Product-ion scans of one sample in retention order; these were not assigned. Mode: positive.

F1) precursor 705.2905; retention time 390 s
strong (>30%): 133.0864 177.1098 229.1548 245.1157 375.1367 428.2129
medium (5-30%): 155.0787 226.1214 230.1115 331.1562

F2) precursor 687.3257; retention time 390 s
strong (>30%): 229.1545
medium (5-30%): 120.0838 133.0847 177.1115 212.1037 215.1340 230.1596 245.1107 344.1754 440.2515

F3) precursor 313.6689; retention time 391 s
strong (>30%): 206.0553 273.1336
medium (5-30%): 116.0713 178.0613 188.0444 274.1383 301.1282 302.1309
weak (<5%): 255.1212 275.1426

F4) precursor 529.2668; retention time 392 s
strong (>30%): 227.1174 255.1127
medium (5-30%): 130.0649 228.1236 229.1550 256.1158 283.1057 284.1114
weak (<5%): 167.0814 245.1306

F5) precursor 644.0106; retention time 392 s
strong (>30%): 133.0868 177.1130 229.1579 641.2308 644.0096
medium (5-30%): 230.1164 231.0941 235.1552 244.1288 642.2311

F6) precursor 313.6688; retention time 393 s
strong (>30%): 273.1342
medium (5-30%): 116.0708 178.0595 188.0472 205.0730 206.0549 217.0723 274.1385 301.1266
weak (<5%): 207.0566

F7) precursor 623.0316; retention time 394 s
strong (>30%): 477.9885 540.0054 558.0159 623.0321
medium (5-30%): 273.1344 331.9540 393.9693 413.9762 455.9871 475.9924

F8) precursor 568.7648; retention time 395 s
strong (>30%): 186.1228 284.1256 397.2072
medium (5-30%): 133.0853 177.1122 201.1223 214.1191 279.1304 312.1567 369.2129

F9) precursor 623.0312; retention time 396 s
strong (>30%): 477.9885 540.0050 558.0161 623.0309
medium (5-30%): 273.1347 393.9683 413.9753 415.9706 455.9881 475.9921

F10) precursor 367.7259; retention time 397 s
strong (>30%): 154.1217 182.1163 244.1280 267.2060 295.2001
medium (5-30%): 147.0765 155.1259 169.1332 183.1176 227.1031

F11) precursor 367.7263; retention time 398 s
strong (>30%): 154.1215 182.1167 295.2014
medium (5-30%): 147.0761 155.1253 169.1303 183.1224 227.1040 244.1296 267.2051

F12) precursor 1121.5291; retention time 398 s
strong (>30%): 1121.5211
medium (5-30%): 594.3224 1104.4849
weak (<5%): 230.1107 244.1275 365.2154 366.2210 583.3210 595.3237 1105.5026

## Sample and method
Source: Cutibacterium acnes
Mass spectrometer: maXis
Study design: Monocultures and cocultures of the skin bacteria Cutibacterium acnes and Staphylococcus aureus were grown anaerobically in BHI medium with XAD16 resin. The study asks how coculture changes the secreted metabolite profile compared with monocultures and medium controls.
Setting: anaerobic
Medium: BHI with XAD16
Extract: methanol-water (4:1)
Strain: KPA171202
Method: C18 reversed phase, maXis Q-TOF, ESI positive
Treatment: monoculture
Material: culture XAD16 extract
Title: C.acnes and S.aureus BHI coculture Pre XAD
